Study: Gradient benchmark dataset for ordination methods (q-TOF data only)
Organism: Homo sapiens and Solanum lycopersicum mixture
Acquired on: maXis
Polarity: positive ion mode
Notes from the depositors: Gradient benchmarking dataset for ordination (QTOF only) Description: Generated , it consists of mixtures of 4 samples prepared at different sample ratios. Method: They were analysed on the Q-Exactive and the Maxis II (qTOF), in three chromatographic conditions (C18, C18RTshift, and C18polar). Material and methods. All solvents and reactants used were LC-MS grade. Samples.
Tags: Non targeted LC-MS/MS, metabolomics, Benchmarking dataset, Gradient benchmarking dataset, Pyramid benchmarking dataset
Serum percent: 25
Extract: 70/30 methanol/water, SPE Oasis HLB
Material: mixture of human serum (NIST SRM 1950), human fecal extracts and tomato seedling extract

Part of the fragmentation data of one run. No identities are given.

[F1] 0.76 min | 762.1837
463.1421 | 100; 303.0502 | 16; 317.0833 | 10; 331.0998 | 9; 464.1418 | 9; 649.1216 | 7; 325.0319 | 7; 721.9630 | 6; 677.9756 | 6; 324.0302 | 6; 602.0205 | 6; 365.0736 | 5; 419.0290 | 4

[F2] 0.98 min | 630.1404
303.0494 | 100; 331.1022 | 90; 377.0167 | 34; 395.0275 | 26; 325.0309 | 22; 219.0181 | 21; 304.0515 | 21; 419.0268 | 17; 503.0493 | 15; 487.0842 | 14; 485.0432 | 12; 347.0659 | 9; 201.0049 | 9; 324.0248 | 9

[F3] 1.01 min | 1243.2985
633.1438 | 100; 634.1472 | 31; 303.0505 | 12; 635.1538 | 6

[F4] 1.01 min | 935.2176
303.0513 | 100; 649.1038 | 52; 631.0930 | 15; 304.0518 | 11; 650.1202 | 11; 630.1434 | 11; 129.0541 | 9; 632.1132 | 9; 219.0156 | 8; 476.0805 | 8; 651.1176 | 7; 630.6456 | 6; 305.0594 | 6; 503.0538 | 5

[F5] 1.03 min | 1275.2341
519.0217 | 100; 658.0062 | 92; 659.0109 | 47; 665.0885 | 40; 520.0278 | 29; 633.1465 | 25; 521.0220 | 15; 660.0152 | 15; 667.0941 | 13; 503.0279 | 12; 363.0431 | 11; 634.1387 | 10; 666.0899 | 9; 518.0112 | 9

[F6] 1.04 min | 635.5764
633.1414 | 100; 331.1007 | 71; 622.0290 | 61; 303.0489 | 32; 377.0146 | 16; 325.0359 | 13; 324.0255 | 12; 332.1005 | 10; 219.0190 | 10; 503.0466 | 9; 395.0302 | 8; 203.0255 | 7; 623.0214 | 7; 237.0301 | 7

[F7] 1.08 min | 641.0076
602.0212 | 100; 601.9684 | 17; 603.0190 | 14; 582.0143 | 14; 455.9811 | 12; 562.0139 | 8; 583.0369 | 8; 518.0032 | 8; 622.0414 | 7; 373.9685 | 7; 486.7041 | 7; 637.9668 | 7; 538.0110 | 6; 145.0170 | 6

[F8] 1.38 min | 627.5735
622.0296 | 100; 624.0367 | 82; 625.0346 | 54; 361.0224 | 40; 287.0548 | 28; 379.0361 | 22; 623.0334 | 20; 325.0005 | 20; 542.0046 | 19; 185.0118 | 18; 487.0494 | 16; 469.0420 | 16; 288.0590 | 14; 201.0060 | 14

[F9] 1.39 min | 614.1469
331.0995 | 100; 287.0561 | 92; 308.0308 | 21; 361.0190 | 16; 309.0318 | 15; 379.0372 | 14; 177.0067 | 12; 288.0617 | 11; 185.0121 | 11; 158.9968 | 10; 347.0581 | 10; 303.0481 | 9; 380.0427 | 9; 471.0709 | 9

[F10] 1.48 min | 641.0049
602.0209 | 100; 603.0283 | 27; 540.0043 | 11; 517.9919 | 11; 582.0117 | 8; 581.9623 | 7; 637.9615 | 6; 395.9757 | 6; 604.0263 | 6; 455.9599 | 5; 601.8566 | 5; 416.9480 | 5; 337.1721 | 5; 619.9843 | 5

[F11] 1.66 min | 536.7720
527.7649 | 100; 528.2668 | 49; 112.0763 | 35; 414.3378 | 27; 528.7683 | 18; 415.3397 | 9; 529.2706 | 7; 145.0485 | 6; 479.1367 | 5; 124.1140 | 5; 161.1358 | 4

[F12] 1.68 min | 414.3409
221.1072 | 100; 222.1096 | 19; 247.1185 | 16; 366.1823 | 15; 331.2214 | 6; 273.2192 | 5; 161.1304 | 5; 112.0775 | 5; 149.9443 | 5; 172.0943 | 4; 222.0847 | 4; 343.2161 | 4

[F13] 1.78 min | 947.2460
303.0503 | 100; 207.0669 | 45; 507.0927 | 34; 621.1281 | 33; 639.1339 | 33; 603.1163 | 19; 321.0999 | 16; 508.0974 | 15; 167.0359 | 13; 604.1230 | 11; 479.1010 | 11; 519.0995 | 11; 208.0621 | 9; 153.0180 | 8

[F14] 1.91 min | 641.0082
602.0227 | 100; 603.0272 | 18; 518.0015 | 14; 582.0269 | 12; 455.9915 | 11; 373.9683 | 7; 540.0148 | 6; 619.9685 | 5; 641.0086 | 5; 311.9534 | 5; 339.2199 | 5; 393.9583 | 5; 292.9362 | 4; 236.8737 | 4

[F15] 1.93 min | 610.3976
592.3857 | 100; 593.3896 | 32; 255.2091 | 24; 610.4009 | 20; 435.2784 | 15; 219.1041 | 10; 159.1183 | 8; 127.0371 | 8; 303.0536 | 8; 189.0936 | 8; 545.3487 | 7; 369.0198 | 7; 123.1104 | 6; 353.9425 | 6

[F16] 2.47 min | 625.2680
622.0284 | 100; 623.0319 | 32; 540.0056 | 15; 477.9893 | 7; 558.0184 | 5; 541.0100 | 4; 393.9709 | 4

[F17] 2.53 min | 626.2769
623.0352 | 100; 624.0386 | 33; 541.0130 | 16; 622.0289 | 6; 542.0144 | 4; 559.0244 | 4

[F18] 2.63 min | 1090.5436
1030.5162 | 100; 1090.5378 | 95; 1031.5221 | 56; 253.1950 | 18; 1032.5269 | 17; 145.0504 | 13; 271.2051 | 12; 365.2865 | 8; 163.0617 | 8; 149.0950 | 7; 295.1027 | 6; 412.3203 | 6; 394.3120 | 5; 325.1092 | 4

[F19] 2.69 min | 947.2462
639.1362 | 100; 640.1377 | 40; 207.0657 | 34; 301.0350 | 29; 621.1243 | 15; 485.0711 | 14; 641.1370 | 12; 479.0963 | 10; 313.0312 | 8; 507.0978 | 8; 423.0633 | 8; 371.0400 | 8; 353.0363 | 7; 509.1191 | 7

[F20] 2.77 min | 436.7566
416.3523 | 100; 417.3563 | 28; 255.2114 | 11; 273.2219 | 11; 161.1327 | 9; 398.3410 | 8; 418.3600 | 5

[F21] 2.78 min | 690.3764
578.4045 | 100; 416.3520 | 42; 579.4077 | 36; 145.0498 | 14; 417.3555 | 12; 163.0603 | 9; 255.2105 | 8; 580.4103 | 8; 295.1021 | 7; 115.0391 | 6; 133.0497 | 6; 127.0390 | 5

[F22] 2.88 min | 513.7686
513.7662 | 100; 416.3540 | 23; 161.1315 | 18; 255.2093 | 13; 504.7631 | 11; 442.2021 | 10; 449.1270 | 8; 442.7004 | 7; 505.2594 | 6; 126.1293 | 6; 417.3544 | 5; 97.0278 | 5; 115.0395 | 5; 124.1103 | 5

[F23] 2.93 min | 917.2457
609.1213 | 100; 610.1326 | 29; 591.1180 | 24; 485.0696 | 19; 301.0395 | 16; 97.0284 | 16; 177.0521 | 14; 914.4852 | 13; 477.0854 | 11; 302.0457 | 11; 915.4664 | 10; 450.0845 | 10; 449.0880 | 9; 449.0402 | 9

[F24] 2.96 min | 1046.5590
1046.5450 | 100; 411.3121 | 5; 428.3488 | 5; 295.1000 | 4; 357.0750 | 4; 127.0938 | 4; 183.0596 | 3; 628.4086 | 3; 311.1476 | 3; 865.8564 | 3; 275.9675 | 3; 1028.5492 | 3; 1034.5991 | 3; 195.0582 | 3

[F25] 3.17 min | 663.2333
663.2354 | 100; 602.0269 | 17; 622.0304 | 12; 582.0217 | 11; 500.1536 | 8; 137.0961 | 6; 147.1199 | 5; 204.0482 | 5; 177.0527 | 5; 309.1065 | 5; 440.0036 | 5; 639.9690 | 5; 91.0576 | 5; 643.9811 | 5

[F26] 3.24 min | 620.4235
540.0066 | 100; 477.9905 | 38; 558.0173 | 33; 475.9942 | 22; 393.9705 | 21; 455.9876 | 18; 415.9735 | 13; 413.9774 | 12; 331.9544 | 11; 541.0085 | 9; 351.9605 | 8; 289.9431 | 7; 457.9835 | 6; 395.9687 | 4

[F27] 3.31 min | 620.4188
540.0065 | 100; 477.9898 | 37; 558.0172 | 33; 475.9944 | 23; 455.9883 | 20; 393.9706 | 20; 413.9767 | 13; 415.9720 | 13; 331.9543 | 10; 541.0106 | 9; 351.9596 | 8; 457.9824 | 7; 353.9556 | 5; 289.9455 | 5

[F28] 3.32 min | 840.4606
840.4503 | 100; 257.0442 | 4; 643.9944 | 4; 531.1049 | 4; 191.0370 | 4; 594.0736 | 4; 177.0495 | 4; 544.0452 | 4; 285.0279 | 4; 644.6777 | 4; 207.0740 | 4; 298.1071 | 4; 365.0433 | 4; 557.0721 | 4

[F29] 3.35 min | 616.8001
177.0562 | 100; 416.3557 | 36; 616.7968 | 30; 161.1373 | 29; 145.0304 | 18; 540.0057 | 18; 477.9981 | 16; 255.2099 | 13; 413.9784 | 12; 159.1191 | 12; 475.9911 | 11; 558.0155 | 11; 337.2144 | 11; 353.9547 | 11

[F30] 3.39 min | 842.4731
842.4672 | 100; 385.1803 | 4; 826.2562 | 4; 310.1404 | 4; 644.0137 | 4; 271.2148 | 4; 622.0369 | 4; 322.1035 | 4; 506.1989 | 4; 529.1075 | 4; 194.1273 | 4; 784.6497 | 4; 792.4080 | 3; 273.0744 | 3

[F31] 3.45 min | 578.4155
255.2088 | 100; 576.3918 | 56; 560.3814 | 34; 161.1353 | 32; 561.3935 | 28; 558.3939 | 24; 110.0690 | 21; 170.0659 | 19; 162.1362 | 16; 173.1338 | 16; 316.8984 | 15; 559.3736 | 15; 177.0560 | 15; 110.1070 | 15

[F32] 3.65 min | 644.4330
644.4234 | 100; 156.0778 | 39; 254.1501 | 34; 602.0229 | 33; 626.4160 | 18; 492.3245 | 16; 110.0708 | 14; 609.4056 | 13; 510.3299 | 10; 582.0202 | 9; 528.3629 | 8; 603.0161 | 8; 209.0788 | 8; 627.3961 | 8

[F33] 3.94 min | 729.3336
729.3296 | 100; 567.2645 | 23; 323.9834 | 6; 415.3306 | 6; 355.1332 | 6; 414.1749 | 6; 181.0469 | 6; 468.0142 | 6; 671.1921 | 6; 155.0703 | 6; 145.0283 | 6; 249.9223 | 6; 584.0350 | 6; 208.0790 | 5

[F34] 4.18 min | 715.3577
715.3497 | 100; 553.3032 | 19; 365.0988 | 13; 233.9978 | 6; 357.1552 | 6; 181.0496 | 6; 147.0466 | 5; 695.8712 | 5; 157.0494 | 4; 713.3368 | 4; 175.0798 | 4; 291.0485 | 4; 97.0262 | 4; 155.0875 | 4

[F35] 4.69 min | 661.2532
619.2405 | 100; 620.2429 | 49; 559.2219 | 26; 621.2404 | 21; 661.2485 | 20; 560.2184 | 15; 587.2164 | 10; 588.2167 | 5; 531.2269 | 4; 622.2542 | 4

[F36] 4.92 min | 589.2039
589.1982 | 100; 300.9894 | 40; 289.1501 | 28; 282.9819 | 27; 307.1573 | 21; 264.9713 | 14; 201.0123 | 12; 558.0179 | 11; 219.0164 | 10; 363.1809 | 9; 183.0005 | 8; 357.0171 | 7; 240.9676 | 7; 179.0211 | 7

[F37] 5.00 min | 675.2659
633.2549 | 100; 634.2586 | 55; 675.2659 | 28; 573.2355 | 21; 635.2538 | 18; 672.3250 | 12; 601.2313 | 10; 575.2446 | 10; 574.2458 | 9; 633.1509 | 4; 602.2319 | 4; 636.2679 | 4

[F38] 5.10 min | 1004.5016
308.0918 | 100; 307.2267 | 41; 179.0490 | 31; 267.1594 | 25; 499.3468 | 18; 517.3521 | 8; 622.0246 | 8; 310.0713 | 8; 310.0952 | 8; 309.1045 | 7; 162.0168 | 6; 294.1601 | 6; 500.3608 | 6; 152.1386 | 6

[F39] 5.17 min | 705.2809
705.2750 | 100; 644.0217 | 8; 615.2365 | 7; 647.2787 | 7; 646.2659 | 7; 602.0188 | 5; 614.2455 | 4; 117.0700 | 4; 337.2032 | 4; 690.2584 | 4; 473.1821 | 4; 296.1402 | 4; 673.2468 | 4; 571.1990 | 4

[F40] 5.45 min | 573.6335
289.1479 | 100; 293.0523 | 55; 307.1582 | 53; 158.9958 | 42; 177.0066 | 41; 156.0370 | 31; 311.0608 | 29; 305.1176 | 23; 98.9770 | 22; 203.0209 | 21; 263.1212 | 21; 275.0452 | 19; 191.0214 | 18; 233.0300 | 18

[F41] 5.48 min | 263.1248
131.0010 | 100; 149.0129 | 84; 167.0235 | 44; 98.9759 | 31; 112.9896 | 23; 97.0305 | 13; 203.0189 | 10; 177.0078 | 9; 191.0203 | 9; 158.9961 | 9; 91.0547 | 8; 170.9993 | 7; 105.0727 | 7; 227.0227 | 7

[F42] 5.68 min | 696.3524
358.1668 | 100; 537.3054 | 66; 277.1383 | 39; 261.2224 | 36; 358.6690 | 35; 335.2603 | 12; 359.1685 | 11; 228.0586 | 9; 262.2292 | 8; 321.0491 | 8; 538.3065 | 8; 437.1966 | 8; 156.0354 | 7; 353.2690 | 7

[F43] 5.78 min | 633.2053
333.1530 | 100; 335.2593 | 46; 372.9884 | 39; 371.9802 | 16; 198.9679 | 15; 407.1809 | 14; 332.1426 | 13; 334.1490 | 13; 270.9555 | 13; 298.9518 | 12; 374.9915 | 11; 363.2549 | 10; 354.9785 | 10; 373.9906 | 10

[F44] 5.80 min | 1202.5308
623.2494 | 100; 622.0272 | 92; 624.2542 | 22; 623.1865 | 15; 625.2448 | 15; 104.1073 | 14; 540.3035 | 10; 618.2405 | 9; 623.0278 | 8; 675.3637 | 7; 826.1702 | 7; 617.2267 | 6; 550.3444 | 6; 1193.6964 | 6

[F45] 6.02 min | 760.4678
760.4624 | 100; 292.1870 | 8; 184.0695 | 3; 293.1923 | 3; 513.6689 | 3; 295.1101 | 3; 389.0900 | 3; 307.2329 | 3; 121.9515 | 2; 453.1700 | 2; 437.2691 | 2; 501.9044 | 2; 598.4494 | 2; 409.1974 | 2

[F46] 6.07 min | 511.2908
511.2890 | 100; 184.0733 | 20; 104.1090 | 5; 125.0004 | 3; 203.0544 | 2; 165.1256 | 2; 449.2603 | 2; 432.2744 | 2; 259.0809 | 1; 179.0655 | 1; 431.2396 | 1; 159.0103 | 1; 173.0144 | 1; 303.1528 | 1

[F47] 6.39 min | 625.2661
622.0291 | 100; 623.0331 | 32; 540.0069 | 15; 477.9901 | 6; 625.2635 | 5; 541.0119 | 4; 393.9727 | 4; 558.0192 | 4

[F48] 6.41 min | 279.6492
184.0723 | 100; 124.9996 | 57; 240.1012 | 49; 190.9636 | 32; 216.9767 | 32; 104.1088 | 28; 181.0286 | 26; 172.9527 | 24; 136.9326 | 23; 198.9670 | 23; 110.9753 | 21; 154.9406 | 20; 98.9830 | 15; 118.9223 | 11

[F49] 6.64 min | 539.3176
483.2488 | 100; 104.1071 | 51; 337.2751 | 26; 146.9823 | 25; 184.0734 | 13; 502.3287 | 8; 337.2047 | 6; 473.2021 | 6; 484.2490 | 6; 191.0008 | 5; 240.0996 | 5; 86.0972 | 5; 537.3031 | 4

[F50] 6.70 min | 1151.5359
595.2472 | 100; 596.2513 | 29; 613.2584 | 14; 597.2531 | 10

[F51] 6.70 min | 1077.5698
539.2898 | 100; 520.3415 | 36; 540.2906 | 26; 239.2381 | 19; 313.2723 | 18; 184.0744 | 15; 521.3491 | 13; 541.2880 | 8; 209.0112 | 5; 190.9975 | 5; 111.0452 | 4

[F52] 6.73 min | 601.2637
601.2641 | 100; 270.9881 | 10; 599.2512 | 5; 558.0161 | 4; 339.2837 | 3; 264.9746 | 3; 165.0897 | 3; 345.0247 | 3; 304.9892 | 3; 121.1035 | 3; 155.0078 | 3; 559.0251 | 3; 195.1181 | 3; 286.9735 | 3

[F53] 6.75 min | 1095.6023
539.2893 | 100; 537.3040 | 49; 239.2375 | 32; 540.2922 | 25; 538.3087 | 16; 313.2746 | 12; 541.2918 | 10; 191.0015 | 8; 240.2413 | 6; 209.0115 | 4

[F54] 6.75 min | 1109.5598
595.2474 | 100; 596.2494 | 27; 313.2746 | 27; 1109.5688 | 22; 331.2848 | 16; 613.2639 | 14; 239.2400 | 11; 597.2432 | 9

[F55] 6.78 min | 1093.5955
539.2870 | 100; 537.3029 | 77; 239.2386 | 27; 540.2880 | 19; 538.3073 | 17; 313.2739 | 15; 191.0022 | 7; 257.2478 | 5

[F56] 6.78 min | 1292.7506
1292.7457 | 100; 396.3212 | 48; 414.3300 | 24; 836.5949 | 18; 397.3343 | 13; 253.2075 | 13; 415.3465 | 11; 271.2036 | 11; 1275.6984 | 9; 406.2730 | 7; 595.2599 | 7; 147.1146 | 6; 396.2413 | 6; 261.2156 | 6

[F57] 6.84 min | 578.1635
353.2661 | 100; 184.0732 | 38; 240.1017 | 32; 331.2215 | 19; 354.2665 | 19; 313.2766 | 18; 230.9980 | 15; 146.9820 | 12; 313.2088 | 10; 459.2515 | 10; 249.0088 | 10; 314.2065 | 10; 115.0369 | 9; 295.2024 | 8

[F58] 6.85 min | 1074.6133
184.0739 | 100; 518.3223 | 73; 496.3382 | 49; 459.2533 | 22; 519.3350 | 15; 104.1083 | 14; 497.3356 | 9; 460.2477 | 9; 313.2766 | 7; 185.0806 | 6; 146.9792 | 6; 534.2970 | 5; 520.3385 | 5; 595.2508 | 4

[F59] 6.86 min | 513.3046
513.3035 | 100; 184.0703 | 15; 203.0545 | 5; 259.0762 | 5; 99.0446 | 5; 216.0649 | 4; 281.0520 | 4; 331.2266 | 4; 163.1426 | 4; 111.0068 | 4; 353.0049 | 4; 365.9689 | 4; 312.1966 | 4; 163.0252 | 4

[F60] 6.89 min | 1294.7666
1294.7612 | 100; 416.3526 | 15; 398.3443 | 7; 838.6203 | 7; 417.3582 | 5; 255.2104 | 5; 423.2749 | 4; 261.2209 | 4; 839.6238 | 3; 273.2210 | 3; 405.2649 | 2; 387.2438 | 2; 145.0494 | 2; 399.3445 | 2

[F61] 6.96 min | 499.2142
184.0731 | 100; 317.1790 | 39; 218.9958 | 38; 335.1899 | 35; 200.9854 | 15; 182.9693 | 12; 318.1802 | 11; 471.1798 | 11; 185.0780 | 10; 125.0033 | 10; 220.9902 | 9; 257.0106 | 7; 172.9514 | 7; 373.2126 | 7

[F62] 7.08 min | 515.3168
459.2478 | 100; 104.1073 | 48; 313.2733 | 33; 146.9824 | 18; 478.3300 | 16; 184.0737 | 10; 216.9787 | 7; 240.1010 | 5; 460.2542 | 5; 449.1987 | 5; 198.9685 | 4

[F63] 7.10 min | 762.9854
104.1077 | 100; 459.2475 | 51; 518.3199 | 47; 478.3300 | 23; 184.0750 | 18; 313.2736 | 12; 496.3430 | 12; 105.1120 | 10; 146.9809 | 8; 198.0858 | 7; 479.3324 | 7; 519.3294 | 6; 460.2563 | 6; 515.3145 | 6

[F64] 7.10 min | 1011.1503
518.3211 | 100; 459.2495 | 44; 104.1076 | 32; 519.3252 | 18; 460.2538 | 9; 510.3578 | 4

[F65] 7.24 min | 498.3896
184.0740 | 100; 236.1495 | 19; 104.1076 | 17; 124.9992 | 8; 185.0763 | 7

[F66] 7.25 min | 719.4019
719.3972 | 100; 491.2593 | 21; 469.2059 | 16; 251.1293 | 5; 307.2306 | 4; 285.1567 | 4; 470.2178 | 3; 195.0076 | 3; 395.2624 | 3; 197.1002 | 3; 263.0153 | 3; 474.1738 | 3; 492.2801 | 3; 544.3489 | 3

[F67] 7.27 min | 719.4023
719.3964 | 100; 491.2620 | 23; 469.2037 | 8; 492.2632 | 6; 307.2260 | 3; 470.2056 | 2; 285.1030 | 2; 251.1202 | 1; 469.2783 | 1; 308.2285 | 1; 557.3422 | 1; 243.0833 | 1; 493.2735 | 1

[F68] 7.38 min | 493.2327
184.0737 | 100; 493.2275 | 57; 156.9650 | 56; 212.9908 | 23; 104.1057 | 12; 461.1993 | 12; 124.9338 | 10; 325.2131 | 6; 258.1071 | 6; 184.0421 | 5; 240.0994 | 5; 307.1188 | 5; 217.9878 | 5; 342.1565 | 5

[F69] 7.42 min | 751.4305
751.4250 | 100; 491.2602 | 19; 622.0363 | 6; 493.2441 | 5; 501.2380 | 5; 216.9842 | 5; 159.0586 | 4; 163.1106 | 4; 473.1905 | 4; 573.2194 | 4; 749.4146 | 4; 230.0452 | 4; 273.1723 | 3; 369.9486 | 3

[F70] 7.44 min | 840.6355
840.6339 | 100; 255.2055 | 17; 184.0706 | 10; 697.4975 | 10; 264.2342 | 10; 545.3486 | 9; 161.1319 | 9; 104.1099 | 9; 147.1148 | 8; 263.2406 | 8; 485.2604 | 7; 622.0360 | 7; 227.0403 | 7; 336.1509 | 6

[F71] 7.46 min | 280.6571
184.0734 | 100; 104.1059 | 42; 216.9782 | 38; 228.9787 | 31; 198.9668 | 25; 112.9924 | 24; 190.9622 | 24; 124.9984 | 21; 162.9470 | 20; 172.9507 | 19; 192.9565 | 19; 154.9392 | 17; 136.9309 | 16; 149.0127 | 15

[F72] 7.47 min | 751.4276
751.4249 | 100; 491.2616 | 15; 283.1531 | 7; 501.2363 | 6; 184.0712 | 5; 104.1078 | 4; 492.2628 | 4; 485.2635 | 2; 504.3517 | 2; 502.2271 | 2; 522.3515 | 2; 267.1611 | 2; 243.0809 | 1; 749.4113 | 1

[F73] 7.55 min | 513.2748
184.0733 | 100; 367.1820 | 40; 339.2879 | 34; 104.1053 | 25; 185.0777 | 18; 349.1685 | 16; 510.3588 | 16; 247.0828 | 14; 385.1935 | 13; 341.3087 | 11; 336.2565 | 11; 453.2230 | 9; 273.1187 | 8; 335.2625 | 8

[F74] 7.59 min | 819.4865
819.4894 | 100; 816.6295 | 36; 817.6304 | 32; 491.2575 | 21; 817.4744 | 19; 569.2962 | 9; 255.2159 | 9; 173.1388 | 7; 463.1495 | 6; 383.2825 | 6; 325.0898 | 5; 640.4540 | 5; 817.3817 | 5; 351.2231 | 5

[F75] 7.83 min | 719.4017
719.3973 | 100; 717.3838 | 18; 441.1744 | 17; 519.2912 | 13; 491.2633 | 5; 442.1836 | 4; 259.2062 | 2; 520.2979 | 2; 492.2683 | 2; 281.1783 | 2; 335.2584 | 2; 249.1102 | 1; 467.1810 | 1; 469.2094 | 1

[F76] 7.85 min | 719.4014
719.3974 | 100; 717.3811 | 74; 491.2591 | 22; 441.1730 | 17; 519.2926 | 8; 249.1095 | 6; 467.1858 | 6; 492.2664 | 5; 442.1837 | 5; 469.1953 | 3; 493.2755 | 3

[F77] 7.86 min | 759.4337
759.4283 | 100; 465.2119 | 15; 535.2800 | 12; 184.0745 | 11; 501.2275 | 5; 473.2061 | 5; 238.9965 | 4; 149.0934 | 4; 281.1699 | 4; 337.2802 | 4; 466.2099 | 3; 207.1362 | 3; 251.1688 | 3; 661.3647 | 3

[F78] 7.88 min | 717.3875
717.3804 | 100; 491.2604 | 27; 467.1877 | 13; 492.2680 | 11; 249.1074 | 9; 307.2282 | 5; 441.1762 | 4; 555.3411 | 4; 251.1233 | 4; 135.1170 | 3; 469.2109 | 3; 163.1106 | 3; 261.0092 | 3; 501.2306 | 3

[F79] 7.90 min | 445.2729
155.0110 | 100; 183.0400 | 46; 98.9836 | 24; 161.1348 | 7; 291.0193 | 6; 383.2905 | 5; 385.1878 | 5; 172.0585 | 5; 137.0580 | 5; 281.1170 | 5; 349.1283 | 5; 117.0903 | 5; 260.0104 | 5; 359.2033 | 4

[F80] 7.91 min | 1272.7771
1272.7809 | 100; 416.3535 | 22; 401.2859 | 20; 255.2113 | 17; 398.3423 | 8; 239.2410 | 7; 381.3320 | 6; 240.2399 | 6; 383.2812 | 5; 817.6283 | 5; 337.2764 | 5; 417.3560 | 5; 816.6429 | 4; 507.2409 | 4

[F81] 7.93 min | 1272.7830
1272.7769 | 100; 416.3509 | 20; 401.2913 | 13; 398.3381 | 12; 239.2383 | 8; 816.6400 | 7; 273.2255 | 7; 417.3656 | 7; 145.0507 | 6; 402.2893 | 6; 255.2094 | 6; 817.6221 | 5; 399.3409 | 4; 817.6638 | 4

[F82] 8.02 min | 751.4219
751.4308 | 100; 473.1976 | 20; 519.2853 | 17; 311.2571 | 10; 520.2972 | 9; 453.1678 | 9; 461.1140 | 9; 145.0958 | 8; 749.4351 | 8; 264.0500 | 7; 420.9617 | 7; 748.4827 | 7; 386.7476 | 7; 443.1184 | 7

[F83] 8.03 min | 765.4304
765.4339 | 100; 491.2632 | 11; 763.4149 | 11; 663.3777 | 7; 297.1684 | 6; 515.2457 | 6; 493.2665 | 5; 485.2706 | 5; 221.1314 | 4; 445.1359 | 4; 329.2093 | 4; 329.8478 | 4; 220.0000 | 4; 377.1467 | 3

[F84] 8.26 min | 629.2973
629.2937 | 100; 270.9873 | 13; 159.1197 | 4; 627.2876 | 3; 623.2740 | 3; 345.0148 | 3; 326.9498 | 3; 210.1037 | 3; 339.1605 | 3; 165.0900 | 3; 228.9415 | 3; 255.2145 | 3; 163.1103 | 3; 206.0861 | 3

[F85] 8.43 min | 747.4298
747.4251 | 100; 519.2948 | 14; 622.0291 | 6; 336.2583 | 4; 582.4122 | 4; 469.2012 | 3; 521.2975 | 3; 745.4199 | 3; 470.2214 | 3; 611.2375 | 3; 285.1670 | 3; 640.2632 | 3; 520.2882 | 3; 495.1590 | 3

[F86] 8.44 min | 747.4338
747.4283 | 100; 519.2912 | 19; 469.2068 | 6; 520.2947 | 5; 335.2555 | 3; 470.2097 | 3; 261.2240 | 3; 582.4279 | 2; 243.0887 | 2; 131.0899 | 2; 336.2619 | 2; 251.1353 | 2; 497.3014 | 2; 267.0894 | 2

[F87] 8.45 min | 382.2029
285.1016 | 100; 267.0908 | 40; 286.1048 | 10; 317.1815 | 6; 151.0736 | 6; 267.0535 | 6; 119.0894 | 5; 249.0794 | 5; 121.1011 | 5; 203.0590 | 4; 219.0740 | 4; 221.0767 | 4

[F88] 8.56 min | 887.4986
887.4967 | 100; 631.2656 | 5; 104.1014 | 3; 725.4404 | 3; 452.7279 | 2; 659.3521 | 2; 748.4305 | 2; 186.9525 | 2; 553.2620 | 2; 211.1372 | 2; 469.1982 | 2; 98.9826 | 2; 524.3879 | 2; 226.0107 | 2

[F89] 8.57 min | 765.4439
765.4368 | 100; 763.4194 | 28; 487.2133 | 19; 519.2979 | 15; 285.1030 | 13; 485.2073 | 8; 219.0501 | 5; 337.1000 | 5; 286.1047 | 5; 268.0928 | 5; 520.3163 | 5; 239.1289 | 5; 301.1650 | 5; 381.1926 | 4

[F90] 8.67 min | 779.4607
779.4536 | 100; 519.2968 | 18; 520.2952 | 9; 501.2329 | 9; 283.0235 | 8; 663.3717 | 6; 283.1390 | 5; 600.3801 | 5; 120.0372 | 5; 337.1039 | 4; 682.4418 | 4; 441.0576 | 4; 679.2554 | 4; 306.1829 | 4

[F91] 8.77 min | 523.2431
184.0742 | 100; 219.0001 | 23; 193.1193 | 18; 200.9850 | 17; 104.1084 | 15; 449.2013 | 15; 477.2195 | 13; 164.9573 | 12; 314.2777 | 11; 185.0803 | 10; 190.9633 | 10; 182.9691 | 9; 239.0052 | 9; 313.2029 | 7
